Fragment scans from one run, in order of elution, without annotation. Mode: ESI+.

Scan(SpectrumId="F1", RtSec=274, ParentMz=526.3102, masses=[464.270, 373.272, 356.265, 355.264, 338.254, 337.253, 319.240, 310.262, 309.258, 245.153, 241.196, 227.180, 227.144, 215.179, 213.163, 201.163, 199.148, 161.131, 159.116, 149.131, 147.116, 145.100], heights=[5.8, 6.1, 9.5, 38.2, 4.9, 22.6, 8.2, 19.3, 100.0, 6.7, 5.3, 6.9, 5.2, 10.1, 9.3, 14.6, 13.5, 5.1, 7.5, 13.9, 6.5, 31.3])

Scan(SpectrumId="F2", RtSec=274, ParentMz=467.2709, masses=[467.278, 450.311, 377.286, 350.310, 328.148, 308.260, 268.167, 255.214, 203.026, 201.158, 196.065, 185.074, 184.074, 178.046, 161.135, 160.039, 151.077, 149.089, 145.099, 125.001, 117.072, 104.105], heights=[34.3, 7.0, 7.5, 6.8, 5.3, 5.4, 5.3, 7.1, 5.1, 5.3, 6.0, 10.5, 100.0, 5.4, 5.9, 7.1, 16.2, 5.7, 6.2, 17.0, 5.6, 9.3])

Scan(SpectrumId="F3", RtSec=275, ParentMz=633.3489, masses=[576.350, 411.252, 274.110, 243.141, 225.165, 211.147, 183.063, 164.038, 160.120, 159.114, 153.042, 151.077, 148.098, 147.115, 145.099, 144.100, 131.083, 130.085, 109.099, 105.068, 93.071, 85.026], heights=[24.2, 67.4, 53.8, 25.2, 25.7, 25.4, 37.8, 34.7, 31.4, 55.0, 32.9, 25.7, 43.6, 24.3, 23.8, 31.4, 54.7, 51.3, 29.8, 47.1, 32.8, 100.0])

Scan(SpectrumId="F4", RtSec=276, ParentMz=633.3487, masses=[633.357, 504.313, 472.349, 456.309, 411.253, 274.107, 242.138, 185.130, 183.066, 169.103, 164.039, 153.039, 144.103, 131.083, 130.084, 129.072, 122.027, 121.101, 119.085, 109.100, 105.067, 85.027], heights=[100.0, 5.3, 5.1, 4.3, 8.9, 10.4, 4.2, 4.8, 6.8, 5.7, 7.2, 5.0, 8.7, 8.5, 13.3, 4.2, 6.8, 4.9, 6.2, 4.6, 5.1, 8.2])

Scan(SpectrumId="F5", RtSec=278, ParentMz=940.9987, masses=[938.643, 937.510, 636.300, 529.269, 499.285, 496.305, 495.310, 479.190, 448.247, 442.230, 435.270, 329.149, 316.138, 298.139, 242.178, 209.093, 188.113, 187.107, 181.095, 129.103, 120.078, 86.093], heights=[4.5, 3.7, 3.3, 3.4, 5.3, 3.5, 8.6, 3.7, 4.3, 4.0, 3.4, 3.5, 5.6, 7.5, 4.8, 14.1, 17.9, 100.0, 6.4, 6.8, 5.6, 3.7])

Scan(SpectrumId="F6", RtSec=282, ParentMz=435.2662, masses=[433.265, 377.268, 376.259, 375.252, 357.234, 351.179, 333.239, 331.221, 321.163, 318.274, 295.148, 271.200, 237.224, 177.090, 161.133, 159.117, 153.038, 136.036, 135.116, 125.014, 121.100, 109.102], heights=[27.4, 31.4, 40.5, 100.0, 18.1, 19.9, 58.2, 21.3, 16.9, 18.7, 41.7, 20.2, 19.2, 20.6, 18.1, 17.8, 15.7, 15.9, 25.0, 17.5, 31.1, 24.3])

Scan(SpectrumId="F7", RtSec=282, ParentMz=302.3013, masses=[302.305, 292.806, 285.303, 284.294, 258.281, 185.102, 173.127, 161.105, 150.106, 131.081, 106.083, 105.071, 88.074], heights=[100.0, 5.8, 6.9, 27.6, 6.4, 5.5, 5.4, 6.0, 4.6, 6.5, 7.9, 6.5, 14.2])

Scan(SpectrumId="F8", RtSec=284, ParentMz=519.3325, masses=[519.340, 517.357, 417.309, 367.208, 337.272, 282.273, 282.221, 265.272, 264.268, 252.271, 202.017, 184.071, 184.005, 174.029, 141.065, 135.113, 123.114, 121.100, 109.104, 107.087, 104.104, 95.082], heights=[46.3, 21.9, 22.8, 4.1, 35.8, 13.8, 3.4, 17.3, 65.3, 21.2, 16.9, 27.4, 9.6, 7.8, 100.0, 5.4, 3.4, 7.1, 8.4, 4.2, 11.9, 4.9])

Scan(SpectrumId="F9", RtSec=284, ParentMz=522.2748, masses=[520.339, 519.347, 417.286, 350.270, 339.283, 338.280, 337.273, 297.202, 265.273, 264.270, 245.052, 202.018, 184.077, 165.088, 162.140, 142.067, 141.066, 137.128, 133.100, 105.068, 95.083, 81.069], heights=[9.5, 15.7, 5.2, 5.2, 8.2, 17.6, 100.0, 6.4, 8.2, 15.4, 9.1, 6.2, 6.8, 16.1, 4.8, 6.7, 47.2, 8.6, 4.8, 4.9, 11.4, 6.3])

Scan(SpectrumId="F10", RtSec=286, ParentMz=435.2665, masses=[435.270, 433.254, 376.254, 375.250, 358.243, 357.238, 335.255, 334.243, 333.239, 331.210, 321.162, 318.275, 309.167, 296.158, 295.154, 245.153, 175.022, 149.094, 147.116, 109.097, 107.080, 97.062], heights=[100.0, 2.4, 2.1, 8.5, 5.2, 10.8, 1.6, 5.6, 16.7, 1.5, 2.2, 1.9, 5.0, 3.0, 8.4, 1.4, 1.6, 2.1, 2.4, 1.9, 1.5, 1.5])

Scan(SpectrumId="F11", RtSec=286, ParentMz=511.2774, masses=[509.327, 450.255, 449.262, 431.250, 395.306, 361.205, 320.252, 308.135, 236.092, 205.118, 191.105, 189.123, 189.085, 177.093, 175.111, 165.092, 161.087, 151.074, 144.079, 133.097, 126.021, 123.081], heights=[12.1, 11.9, 16.4, 10.0, 12.5, 7.8, 8.0, 10.1, 11.3, 9.6, 15.2, 8.4, 8.8, 17.5, 18.3, 11.1, 11.9, 100.0, 28.8, 7.9, 11.1, 9.2])

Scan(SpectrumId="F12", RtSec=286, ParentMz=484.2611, masses=[464.311, 382.328, 312.250, 302.076, 300.260, 299.257, 299.195, 261.185, 243.230, 228.045, 225.220, 203.142, 191.180, 189.127, 177.083, 173.026, 155.010, 150.104, 121.102, 109.102, 100.076, 98.982], heights=[5.5, 5.0, 6.8, 4.9, 16.1, 100.0, 5.0, 5.1, 5.2, 5.1, 8.3, 5.5, 5.9, 5.0, 4.9, 9.1, 10.7, 6.4, 5.3, 8.6, 5.2, 10.6])

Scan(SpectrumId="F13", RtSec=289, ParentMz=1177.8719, masses=[786.595, 785.592, 376.292, 375.289, 359.285, 358.282, 357.278, 339.268], heights=[3.6, 7.8, 3.5, 14.7, 2.8, 24.4, 100.0, 6.3])

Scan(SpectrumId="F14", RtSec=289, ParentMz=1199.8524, masses=[808.575, 807.572, 434.295, 433.292, 417.289, 416.285, 415.281], heights=[4.0, 8.3, 3.2, 11.7, 2.9, 23.7, 100.0])

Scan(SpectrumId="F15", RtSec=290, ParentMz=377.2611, masses=[358.281, 357.281, 261.185, 247.170, 215.178, 211.146, 201.162, 189.162, 187.146, 175.147, 173.131, 161.132, 159.117, 149.130, 147.117, 135.115, 133.100, 121.101, 119.084, 109.100, 107.084, 105.068], heights=[31.0, 100.0, 27.4, 40.3, 72.5, 28.2, 44.3, 34.5, 43.5, 51.7, 36.8, 85.1, 46.4, 63.4, 73.5, 89.7, 53.6, 43.4, 65.9, 34.4, 91.3, 39.4])

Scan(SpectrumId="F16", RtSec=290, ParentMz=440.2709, masses=[375.221, 357.277, 300.262, 299.256, 268.261, 229.045, 201.162, 189.160, 187.149, 175.141, 173.021, 165.090, 163.073, 155.009, 149.090, 147.116, 137.002, 134.101, 125.127, 123.114, 119.088, 98.982], heights=[3.5, 3.5, 12.8, 49.8, 10.0, 8.6, 10.2, 3.5, 3.5, 3.5, 4.6, 4.4, 3.9, 100.0, 4.7, 5.6, 3.9, 3.1, 3.7, 3.0, 7.2, 38.0])

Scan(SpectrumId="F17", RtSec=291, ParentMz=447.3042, masses=[447.310, 430.303, 429.300, 412.292, 411.289, 333.240, 316.235, 315.231, 297.220, 279.209, 241.194, 239.177, 215.143, 199.148, 187.147, 185.131, 173.132, 159.116, 147.116, 145.100, 133.099, 131.084], heights=[21.3, 16.9, 59.8, 19.6, 54.6, 23.0, 21.1, 100.0, 46.3, 15.1, 11.9, 13.2, 13.6, 14.2, 36.5, 18.6, 31.0, 19.9, 15.5, 18.9, 29.7, 11.9])

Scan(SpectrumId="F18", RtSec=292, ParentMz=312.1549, masses=[228.071, 227.070, 200.079, 199.074, 198.061, 197.059, 170.069, 169.064, 164.106, 161.060, 159.042, 142.072, 141.069, 138.090, 135.044, 131.048, 115.051, 112.072, 103.054], heights=[4.0, 30.8, 3.1, 17.8, 2.1, 21.9, 7.8, 100.0, 3.4, 3.5, 3.5, 11.6, 84.2, 7.5, 2.5, 13.3, 2.8, 4.1, 8.4])

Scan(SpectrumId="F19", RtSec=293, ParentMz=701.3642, masses=[701.371, 699.463, 699.387, 698.885, 540.326, 539.321, 447.307, 423.137, 421.117, 413.207, 395.283, 387.275, 377.265, 365.106, 349.196, 340.256, 339.247, 333.243, 333.080, 289.218, 279.140, 137.055], heights=[100.0, 1.5, 1.1, 1.1, 3.6, 14.0, 1.5, 1.4, 1.5, 1.1, 1.1, 1.0, 2.8, 2.8, 1.5, 1.7, 1.3, 1.4, 1.3, 1.1, 1.1, 1.2])

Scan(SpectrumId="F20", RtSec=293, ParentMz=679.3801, masses=[622.034, 339.262, 338.276, 337.272, 264.242, 263.236, 246.225, 245.226, 189.163, 181.157, 179.183, 175.146, 165.164, 163.146, 161.133, 149.131, 147.118, 137.133, 123.114, 109.101, 97.104, 95.083], heights=[6.2, 5.8, 25.1, 72.2, 25.6, 100.0, 15.0, 62.6, 8.8, 10.0, 6.8, 13.1, 7.5, 16.2, 10.8, 9.0, 14.5, 9.5, 14.9, 16.7, 6.4, 16.3])

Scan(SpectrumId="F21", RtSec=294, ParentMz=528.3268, masses=[493.310, 492.313, 339.265, 330.170, 257.192, 243.212, 239.181, 236.091, 218.080, 215.178, 201.162, 189.128, 187.146, 177.128, 175.148, 163.112, 161.130, 159.115, 149.131, 147.114, 145.098, 135.114], heights=[29.6, 69.7, 48.9, 24.2, 21.4, 18.5, 18.8, 100.0, 36.1, 38.5, 68.1, 20.4, 21.2, 31.0, 47.7, 24.5, 47.1, 26.3, 19.1, 28.7, 20.6, 37.7])

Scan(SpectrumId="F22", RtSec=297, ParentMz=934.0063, masses=[826.421, 737.352, 684.343, 666.328, 597.304, 485.220, 484.222, 456.235, 371.137, 343.143, 313.187, 298.143, 274.087, 211.141, 209.092, 203.139, 187.106, 183.149, 171.110, 143.120, 129.100, 102.053], heights=[16.8, 16.8, 15.2, 14.6, 26.3, 22.0, 91.4, 17.5, 83.6, 13.6, 12.5, 13.8, 18.5, 12.2, 13.9, 13.1, 100.0, 11.5, 17.4, 14.4, 22.6, 13.4])

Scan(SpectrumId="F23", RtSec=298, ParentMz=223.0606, masses=[210.005, 209.007, 207.033, 198.959, 191.000, 182.996, 169.033], heights=[19.3, 100.0, 58.3, 14.8, 81.6, 19.7, 27.1])

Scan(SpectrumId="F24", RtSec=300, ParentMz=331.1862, masses=[286.188, 285.184, 268.179, 267.175, 243.138, 242.131, 229.121, 226.130, 225.127, 217.121, 216.110, 215.106, 211.110, 205.122, 203.107, 201.091, 200.082, 197.095, 191.107, 183.080, 173.058, 149.059], heights=[7.2, 53.6, 7.7, 37.0, 27.4, 5.9, 17.4, 6.0, 33.9, 7.4, 17.8, 100.0, 7.5, 8.4, 13.5, 6.9, 7.8, 37.5, 28.9, 10.6, 15.0, 5.8])

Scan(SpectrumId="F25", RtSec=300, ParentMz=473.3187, masses=[473.321, 471.297, 299.257, 203.181, 202.161, 201.161, 196.061, 192.182, 191.175, 189.164, 187.148, 178.044, 175.147, 173.133, 165.090, 163.146, 161.133, 145.102, 133.096, 121.099, 119.085, 95.082], heights=[100.0, 17.0, 20.5, 27.5, 19.1, 58.5, 60.2, 17.3, 57.2, 59.1, 56.0, 24.6, 23.5, 25.7, 18.1, 18.6, 19.2, 16.8, 22.8, 30.8, 16.1, 16.2])

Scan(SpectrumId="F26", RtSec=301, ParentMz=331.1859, masses=[286.188, 285.185, 268.176, 267.174, 243.137, 242.128, 229.122, 226.131, 225.127, 217.121, 216.110, 215.106, 205.122, 203.106, 200.082, 197.095, 191.106, 187.075, 183.080, 173.059, 169.102, 149.058], heights=[9.3, 45.2, 8.2, 32.2, 25.2, 6.7, 17.7, 6.4, 32.4, 10.3, 14.2, 100.0, 11.2, 13.0, 6.5, 23.6, 27.9, 8.3, 8.5, 21.2, 6.4, 6.9])

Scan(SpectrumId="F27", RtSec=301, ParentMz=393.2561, masses=[393.260, 377.166, 371.184, 355.172, 354.173, 353.171, 331.192, 309.186, 308.167, 307.166, 286.189, 285.184, 267.176, 261.116, 243.138, 229.125, 225.126, 216.106, 215.108, 203.104, 191.107, 173.057], heights=[46.8, 4.5, 12.1, 3.4, 16.2, 100.0, 4.9, 4.9, 9.8, 49.5, 4.0, 18.4, 12.7, 2.9, 4.0, 4.6, 5.1, 3.8, 13.9, 3.8, 2.8, 4.7])

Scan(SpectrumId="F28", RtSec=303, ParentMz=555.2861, masses=[393.237, 317.060, 314.276, 313.274, 243.025, 239.234, 221.231, 156.013, 155.009, 109.099, 98.982, 95.084], heights=[2.9, 6.8, 6.1, 27.6, 2.1, 7.1, 2.0, 2.8, 100.0, 3.1, 11.2, 3.1])

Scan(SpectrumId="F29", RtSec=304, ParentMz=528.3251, masses=[493.313, 492.310, 340.271, 339.268, 321.256, 297.258, 295.241, 243.175, 236.091, 229.195, 229.159, 218.081, 215.179, 211.148, 201.163, 177.126, 161.131, 159.116, 154.049, 149.131, 147.116, 135.116], heights=[31.8, 100.0, 15.5, 49.7, 25.7, 9.3, 8.2, 8.1, 37.1, 9.1, 15.5, 11.1, 23.9, 12.4, 14.5, 8.4, 12.7, 8.2, 9.0, 9.6, 11.3, 10.7])

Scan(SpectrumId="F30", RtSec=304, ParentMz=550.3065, masses=[550.313, 548.267, 547.309, 534.313, 533.304, 532.304, 522.285, 520.273, 514.296, 506.317, 504.280, 493.312, 492.310, 382.206, 340.274, 339.272, 321.258, 241.187, 236.093, 189.165, 184.072, 161.129], heights=[100.0, 4.2, 0.9, 1.0, 7.4, 27.9, 1.0, 0.9, 2.3, 0.9, 0.9, 3.5, 2.4, 0.8, 0.9, 2.9, 0.9, 0.9, 2.0, 0.8, 2.1, 0.8])

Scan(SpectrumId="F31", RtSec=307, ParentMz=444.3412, masses=[444.346, 391.243, 373.222, 355.215, 239.154, 238.145, 201.168, 191.104, 189.131, 175.105, 165.088, 161.132, 157.121, 151.076, 149.134, 142.122, 131.082, 130.083, 124.110, 109.094, 107.085, 93.065], heights=[60.4, 9.0, 31.3, 15.0, 10.1, 11.8, 7.7, 11.3, 7.7, 7.2, 8.5, 9.6, 6.9, 33.1, 9.8, 100.0, 7.7, 10.0, 33.1, 7.2, 18.0, 18.5])

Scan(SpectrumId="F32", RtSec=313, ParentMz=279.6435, masses=[228.975, 216.980, 192.962, 190.962, 185.075, 184.072, 180.956, 172.951, 167.023, 162.944, 154.942, 149.008, 147.119, 147.002, 136.930, 131.001, 124.999, 121.098, 112.990, 104.105, 98.981, 95.082], heights=[16.9, 60.7, 14.3, 58.0, 10.6, 100.0, 19.2, 22.5, 8.8, 22.1, 14.3, 8.5, 10.2, 9.2, 15.3, 18.7, 33.9, 9.0, 34.6, 32.6, 16.2, 11.8])

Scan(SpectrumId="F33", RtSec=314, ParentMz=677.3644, masses=[677.370, 517.324, 516.322, 516.228, 515.319, 421.131, 419.266, 397.297, 365.149, 365.113, 353.167, 349.230, 347.179, 347.093, 285.192, 191.176, 187.097, 184.069, 137.048, 104.106], heights=[100.0, 1.9, 2.4, 1.1, 13.9, 1.4, 1.0, 1.4, 1.2, 1.9, 2.2, 1.1, 1.3, 1.0, 1.1, 1.3, 1.1, 1.7, 1.1, 1.6])

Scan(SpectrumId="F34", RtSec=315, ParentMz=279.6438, masses=[258.040, 246.990, 240.099, 228.976, 216.979, 198.969, 190.962, 185.077, 184.072, 180.960, 172.951, 167.024, 163.016, 162.945, 149.012, 136.930, 131.000, 124.997, 118.918, 112.988, 104.107, 86.097], heights=[5.9, 6.1, 7.1, 17.9, 54.7, 19.9, 54.9, 7.1, 100.0, 13.6, 19.1, 15.3, 8.1, 11.4, 15.6, 16.6, 10.6, 28.0, 6.3, 18.6, 40.0, 7.0])

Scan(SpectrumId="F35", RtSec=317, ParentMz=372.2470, masses=[300.174, 247.932, 189.089, 183.113, 175.107, 175.073, 163.075, 161.060, 149.093, 149.059, 147.117, 145.064, 137.022, 132.050, 131.047, 123.043, 107.053, 103.053, 95.082, 93.067, 91.055, 85.027], heights=[5.7, 6.0, 7.1, 6.0, 6.2, 16.1, 13.9, 10.5, 17.5, 39.1, 6.2, 17.5, 24.1, 7.4, 42.5, 100.0, 9.1, 8.5, 8.9, 11.9, 7.6, 6.1])

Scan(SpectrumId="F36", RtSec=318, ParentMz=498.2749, masses=[479.250, 393.239, 349.286, 337.288, 336.289, 327.270, 326.267, 314.277, 313.274, 280.260, 257.247, 239.235, 184.071, 181.157, 179.064, 173.019, 165.090, 155.008, 144.079, 123.113, 98.982, 88.038], heights=[2.8, 4.4, 2.5, 3.4, 5.5, 3.2, 12.4, 14.0, 100.0, 3.1, 2.6, 8.2, 2.6, 2.7, 3.4, 9.4, 6.5, 11.3, 17.1, 2.4, 12.0, 6.0])

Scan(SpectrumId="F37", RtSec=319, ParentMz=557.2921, masses=[315.282, 314.277, 313.273, 258.253, 257.247, 240.239, 239.236, 221.226, 190.999, 165.163, 151.148, 137.133, 123.115, 110.035, 109.099, 109.027, 95.084], heights=[3.5, 23.6, 100.0, 3.1, 15.7, 11.1, 70.0, 4.0, 6.0, 2.2, 2.8, 3.3, 5.0, 2.1, 8.7, 2.1, 7.5])

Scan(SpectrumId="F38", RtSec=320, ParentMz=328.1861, masses=[201.128, 187.071, 167.128, 161.061, 157.061, 155.079, 152.107, 150.065, 135.046, 132.052, 131.047, 124.074, 112.079, 109.098, 105.066, 104.058, 103.052], heights=[2.6, 5.0, 5.9, 11.7, 3.1, 4.3, 8.5, 3.9, 3.6, 7.0, 100.0, 2.6, 3.0, 3.3, 3.0, 2.6, 36.8])

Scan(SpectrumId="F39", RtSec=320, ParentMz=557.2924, masses=[315.281, 314.276, 313.273, 258.250, 257.246, 240.239, 239.236, 221.227, 190.999, 151.147, 137.131, 127.039, 123.116, 109.099, 97.099, 95.084], heights=[2.7, 18.3, 100.0, 3.1, 15.1, 10.3, 59.3, 5.2, 5.5, 2.9, 3.3, 2.5, 7.4, 11.7, 2.9, 12.2])

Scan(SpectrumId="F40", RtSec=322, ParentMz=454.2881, masses=[314.281, 313.272, 282.283, 275.256, 257.247, 215.180, 214.118, 201.162, 191.177, 189.164, 187.147, 177.162, 175.116, 168.114, 163.147, 163.116, 155.010, 149.093, 145.101, 135.113, 119.086, 98.982], heights=[17.7, 100.0, 8.2, 6.8, 21.2, 6.5, 9.6, 34.3, 7.5, 8.7, 11.7, 7.5, 6.6, 6.4, 8.0, 6.5, 24.2, 6.7, 10.2, 10.0, 7.5, 14.6])

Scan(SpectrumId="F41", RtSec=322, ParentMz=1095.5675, masses=[541.293, 540.291, 539.289, 538.304, 537.302, 355.285, 314.273, 313.275, 257.245, 240.238, 239.237, 209.010, 191.001, 127.038], heights=[7.3, 21.9, 100.0, 10.8, 29.1, 2.2, 2.4, 11.1, 3.1, 5.4, 26.6, 3.5, 3.8, 2.6])

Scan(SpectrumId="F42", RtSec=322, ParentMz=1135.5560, masses=[597.283, 582.276, 581.284, 580.283, 579.282, 540.288, 539.288, 537.308, 354.269, 353.264, 341.049, 331.287, 313.277, 239.234, 230.991], heights=[4.3, 2.1, 8.0, 26.9, 98.5, 4.5, 22.5, 2.6, 15.7, 100.0, 6.7, 2.1, 2.9, 5.6, 5.4])

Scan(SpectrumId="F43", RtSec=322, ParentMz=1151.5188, masses=[925.522, 614.259, 613.254, 598.246, 597.248, 596.250, 596.149, 595.244, 595.147, 579.281, 577.238, 537.301, 375.027, 339.291, 231.121, 155.073, 99.038], heights=[3.6, 7.3, 20.6, 2.5, 14.7, 33.4, 2.4, 100.0, 4.1, 3.5, 5.9, 3.6, 5.1, 11.6, 2.0, 5.1, 3.2])

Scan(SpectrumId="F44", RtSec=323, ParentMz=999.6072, masses=[481.295, 455.313, 453.298, 439.320, 438.308, 437.305, 435.288, 419.297, 409.308, 392.305, 391.300, 247.169, 235.134, 203.179, 201.164, 199.149, 191.179, 191.142, 189.163, 187.147, 175.146, 173.132], heights=[39.6, 29.2, 27.3, 21.2, 32.1, 100.0, 31.1, 16.7, 17.0, 17.3, 44.9, 17.7, 63.0, 38.3, 30.2, 19.7, 36.0, 19.0, 23.5, 58.5, 18.4, 20.8])

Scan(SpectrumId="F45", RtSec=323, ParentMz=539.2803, masses=[537.304, 499.382, 483.252, 477.305, 314.275, 313.273, 299.069, 292.306, 239.236, 217.039, 191.005, 189.126, 172.989, 147.080, 146.980, 137.096, 132.994, 111.042, 109.097, 109.029, 103.076, 102.085], heights=[100.0, 3.9, 6.0, 4.0, 7.7, 11.9, 4.3, 3.6, 12.1, 3.7, 14.9, 3.9, 3.9, 5.1, 4.2, 3.6, 9.1, 13.4, 8.1, 5.5, 7.8, 4.7])

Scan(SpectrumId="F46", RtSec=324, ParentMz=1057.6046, masses=[622.049, 601.266, 595.255, 579.278, 543.326, 541.316, 502.368, 501.358, 455.330, 424.300, 423.282, 389.208, 353.275, 339.283, 313.273, 297.196, 202.166, 189.166, 185.076, 161.129, 155.068, 98.983], heights=[35.7, 100.0, 50.4, 30.6, 31.0, 88.8, 57.4, 96.9, 40.7, 32.9, 32.2, 35.7, 34.5, 42.2, 56.2, 33.3, 37.6, 36.4, 51.1, 35.3, 58.1, 31.0])

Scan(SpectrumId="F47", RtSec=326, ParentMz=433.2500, masses=[433.254, 413.170, 373.231, 356.231, 355.219, 331.225, 289.216, 273.222, 249.193, 191.104, 189.137, 175.111, 173.136, 165.090, 164.114, 161.134, 151.076, 149.100, 135.061, 125.020, 121.099, 114.055], heights=[100.0, 3.1, 4.3, 5.0, 11.6, 26.2, 6.2, 4.6, 3.9, 3.5, 4.9, 4.5, 5.2, 6.7, 3.8, 9.0, 4.2, 7.7, 3.1, 5.0, 8.3, 3.1])

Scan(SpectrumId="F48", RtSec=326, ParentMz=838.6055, masses=[836.662, 836.612, 821.609, 820.602, 695.478, 595.242, 487.336, 433.259, 406.272, 375.251, 261.219, 256.216, 255.210, 243.215, 173.133, 163.144, 161.133, 149.134, 147.118, 145.102, 135.111, 114.089], heights=[24.9, 14.4, 11.3, 39.9, 13.6, 6.6, 7.4, 18.1, 7.7, 7.3, 16.3, 27.3, 100.0, 9.3, 13.0, 8.8, 28.7, 9.4, 11.6, 7.8, 7.3, 24.8])

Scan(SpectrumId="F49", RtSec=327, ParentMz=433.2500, masses=[431.229, 374.235, 373.233, 355.225, 331.223, 293.171, 289.214, 255.212, 253.194, 221.155, 183.116, 179.137, 173.131, 167.106, 165.087, 159.115, 149.130, 135.117, 119.084, 109.103, 108.089, 95.084], heights=[27.8, 27.3, 96.4, 56.0, 100.0, 19.5, 37.7, 41.0, 24.3, 20.4, 29.4, 22.5, 31.0, 23.4, 34.7, 20.4, 21.5, 19.9, 31.0, 19.7, 24.1, 36.1])

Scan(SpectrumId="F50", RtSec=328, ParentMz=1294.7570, masses=[1294.765, 818.297, 677.360, 423.278, 417.353, 416.346, 405.263, 398.344, 398.304, 387.254, 273.220, 261.224, 255.211, 205.105, 199.095, 173.083, 155.068], heights=[100.0, 5.7, 5.5, 8.9, 6.9, 12.9, 8.2, 9.3, 6.0, 8.6, 7.9, 12.4, 13.2, 11.0, 9.9, 5.6, 27.1])

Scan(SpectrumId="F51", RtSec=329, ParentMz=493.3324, masses=[456.307, 435.268, 333.299, 313.276, 305.173, 251.163, 239.238, 196.058, 195.113, 191.023, 184.073, 178.050, 165.091, 160.037, 157.098, 144.079, 137.096, 124.998, 121.097, 116.984, 98.970, 95.085], heights=[4.0, 13.1, 3.3, 10.2, 4.0, 3.0, 3.8, 8.5, 4.1, 2.9, 100.0, 5.9, 12.3, 4.8, 2.9, 3.7, 2.9, 6.2, 3.9, 3.1, 3.0, 3.9])

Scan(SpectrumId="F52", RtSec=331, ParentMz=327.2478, masses=[208.201, 196.209, 163.149, 149.133, 147.114, 135.117, 133.101, 121.100, 119.085, 111.081, 109.099, 108.088, 107.083, 105.068, 98.987, 95.083, 95.050, 94.071, 93.069, 91.053, 81.066, 79.052], heights=[23.4, 7.7, 7.8, 29.9, 7.7, 31.9, 17.5, 36.5, 16.8, 10.7, 51.5, 9.7, 48.6, 43.7, 7.3, 100.0, 8.6, 12.7, 64.1, 29.4, 17.7, 17.8])

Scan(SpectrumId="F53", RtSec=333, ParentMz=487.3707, masses=[487.374, 485.316, 472.315, 419.177, 413.020, 356.298, 326.303, 314.273, 313.273, 290.274, 280.296, 257.248, 233.058, 216.103, 196.061, 190.967, 184.069, 178.050, 173.024, 165.089, 155.011, 95.083], heights=[100.0, 5.2, 5.3, 14.5, 5.0, 5.0, 5.5, 22.6, 96.1, 5.1, 5.0, 7.6, 5.1, 5.7, 23.2, 5.2, 12.5, 4.9, 6.1, 15.4, 13.9, 8.1])

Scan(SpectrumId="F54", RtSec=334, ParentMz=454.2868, masses=[315.281, 314.277, 313.273, 283.282, 282.279, 239.236, 155.009, 98.982], heights=[2.2, 20.4, 100.0, 2.6, 18.8, 2.4, 3.9, 2.4])

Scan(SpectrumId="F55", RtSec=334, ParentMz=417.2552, masses=[417.261, 359.244, 357.242, 339.232, 324.149, 316.230, 315.229, 296.155, 282.137, 271.986, 269.133, 268.125, 231.965, 213.955, 161.131, 149.094, 125.021, 123.049, 107.084, 95.086, 95.048, 93.067], heights=[100.0, 3.0, 2.2, 2.5, 3.4, 4.4, 25.0, 2.0, 2.7, 2.3, 2.1, 2.3, 2.8, 4.5, 2.2, 2.0, 3.9, 2.2, 2.2, 2.3, 2.2, 2.1])

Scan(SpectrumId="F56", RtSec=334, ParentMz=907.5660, masses=[456.301, 455.295, 454.292, 437.283, 436.283, 433.246, 417.261, 393.240, 314.276, 313.272, 282.278, 216.063, 208.058, 198.053, 155.070], heights=[2.1, 15.5, 61.9, 5.2, 18.9, 2.0, 3.0, 11.9, 19.7, 100.0, 7.7, 5.5, 2.1, 2.1, 2.0])

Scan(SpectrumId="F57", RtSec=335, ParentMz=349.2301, masses=[349.235, 325.193, 324.189, 323.188, 309.131, 307.159, 305.181, 288.105, 284.160, 283.162, 266.146, 265.146, 265.118, 247.137, 153.005, 134.995, 133.091, 119.087, 116.984, 109.101, 102.969, 98.972], heights=[100.0, 4.6, 2.8, 2.8, 2.5, 4.0, 6.4, 2.8, 3.6, 4.6, 3.9, 2.9, 3.1, 2.6, 3.9, 16.3, 2.4, 2.6, 5.6, 5.0, 4.7, 23.8])

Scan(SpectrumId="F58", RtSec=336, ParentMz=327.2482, masses=[149.131, 147.114, 135.116, 135.042, 133.099, 123.116, 122.102, 121.100, 119.085, 110.103, 109.099, 108.087, 107.084, 105.068, 96.087, 95.084, 94.072, 93.068, 91.052, 81.068, 79.051, 77.036], heights=[9.2, 6.8, 22.6, 7.0, 12.3, 5.8, 7.2, 35.8, 11.1, 8.0, 51.4, 5.6, 48.9, 32.0, 8.4, 100.0, 7.2, 68.6, 46.4, 27.3, 12.5, 7.9])

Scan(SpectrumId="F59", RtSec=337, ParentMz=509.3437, masses=[425.222, 365.201, 347.190, 346.226, 326.171, 325.168, 323.186, 308.160, 307.158, 306.180, 305.178, 201.115, 192.108, 183.101, 177.005, 158.996, 153.006, 134.994, 116.984, 109.100, 98.974, 95.085], heights=[28.1, 55.2, 28.6, 13.8, 13.3, 51.3, 55.1, 19.8, 100.0, 13.5, 36.3, 16.2, 56.9, 13.3, 17.6, 13.1, 16.0, 33.8, 24.9, 18.3, 42.8, 13.5])

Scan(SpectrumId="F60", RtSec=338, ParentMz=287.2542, masses=[244.022, 216.979, 198.972, 190.962, 184.077, 180.959, 149.129, 136.930, 135.116, 121.101, 112.988, 109.099, 108.088, 107.084, 104.105, 96.087, 95.083, 94.073, 93.069, 91.051, 81.068, 79.053], heights=[6.8, 22.1, 13.5, 29.8, 33.8, 7.7, 20.9, 14.0, 33.4, 70.1, 8.9, 44.4, 7.6, 52.1, 21.1, 9.2, 100.0, 7.6, 59.5, 28.7, 21.7, 10.6])

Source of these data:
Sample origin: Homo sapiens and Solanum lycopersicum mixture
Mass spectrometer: maXis
Study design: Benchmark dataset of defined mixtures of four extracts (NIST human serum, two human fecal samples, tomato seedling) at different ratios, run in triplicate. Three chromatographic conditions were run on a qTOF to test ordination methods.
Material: mixture of human serum (NIST SRM 1950), human fecal extracts and tomato seedling extract
Extract: 70/30 methanol/water, SPE Oasis HLB
Serum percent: 0
Dataset: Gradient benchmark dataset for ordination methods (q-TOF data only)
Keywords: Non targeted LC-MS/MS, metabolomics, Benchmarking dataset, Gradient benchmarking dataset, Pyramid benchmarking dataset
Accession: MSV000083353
